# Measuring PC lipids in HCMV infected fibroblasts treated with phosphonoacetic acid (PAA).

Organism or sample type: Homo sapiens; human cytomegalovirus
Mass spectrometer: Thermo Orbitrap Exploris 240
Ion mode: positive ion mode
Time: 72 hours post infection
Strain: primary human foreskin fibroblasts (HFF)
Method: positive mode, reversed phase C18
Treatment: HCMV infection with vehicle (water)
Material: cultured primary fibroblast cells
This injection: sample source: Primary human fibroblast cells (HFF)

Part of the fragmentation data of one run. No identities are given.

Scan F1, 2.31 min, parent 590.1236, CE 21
peakList = [(576.9065, 10000), (112.1529, 9942), (473.0950, 9573), (215.8360, 9498), (66.0183, 8160), (119.9937, 7791), (514.2629, 7013)]

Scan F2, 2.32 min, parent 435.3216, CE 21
peakList = [(318.9415, 10000), (82.0680, 4019), (117.1268, 3984), (227.1937, 3774), (253.7354, 3740), (82.1102, 3469), (360.9895, 3384), (272.0704, 3174), (262.9518, 3125)]

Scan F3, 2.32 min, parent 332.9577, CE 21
peakList = [(275.0071, 10000), (305.0173, 8968), (291.0023, 5911), (332.9579, 5145), (203.0854, 4320), (303.0386, 3204), (276.9861, 3186), (256.9965, 1919), (287.0059, 1163), (260.9919, 1026)]

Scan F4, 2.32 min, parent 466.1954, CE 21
peakList = [(60.0808, 10000), (63.9171, 8291), (115.9938, 7656), (282.8755, 7207), (75.8745, 7168), (102.0232, 6548)]

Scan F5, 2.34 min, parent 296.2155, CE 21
peakList = [(296.2156, 10000), (207.1857, 4800), (125.1074, 2520), (104.0200, 647), (75.9040, 638)]

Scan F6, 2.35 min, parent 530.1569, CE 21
peakList = [(173.9448, 10000), (105.0705, 9492), (349.8771, 9360), (251.7434, 9126), (476.8227, 8633), (373.9576, 8335), (453.9077, 8145), (250.9197, 7437)]

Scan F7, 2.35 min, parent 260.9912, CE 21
peakList = [(203.0856, 10000), (191.0712, 2810), (61.9470, 1643)]

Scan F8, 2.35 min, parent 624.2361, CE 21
peakList = [(624.2372, 10000), (221.0847, 6084), (295.1029, 4160), (561.5071, 3027), (103.1349, 2966), (574.3723, 2632)]

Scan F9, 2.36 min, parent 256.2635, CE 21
peakList = [(256.2633, 10000), (194.0093, 485), (80.9479, 177), (198.8621, 87), (82.9449, 83), (138.9064, 57), (88.0756, 54), (241.1274, 52), (160.0368, 50)]

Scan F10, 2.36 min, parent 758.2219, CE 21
peakList = [(758.2217, 10000), (299.0620, 3423), (429.0896, 1571), (359.0280, 1521), (503.1080, 1372), (281.0502, 1340), (203.0852, 1299), (355.0703, 1133), (415.0365, 1021), (149.0449, 724)]

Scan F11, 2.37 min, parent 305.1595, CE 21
peakList = [(291.0016, 10000), (260.9901, 3098), (276.9861, 859), (185.0806, 783), (81.9005, 740), (76.9020, 724), (242.2498, 716), (87.9506, 684), (229.1187, 658)]

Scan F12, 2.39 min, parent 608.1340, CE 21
peakList = [(203.0850, 10000), (471.4161, 1893), (241.8498, 1868), (233.8578, 1644), (77.0470, 1628), (301.2864, 1582)]
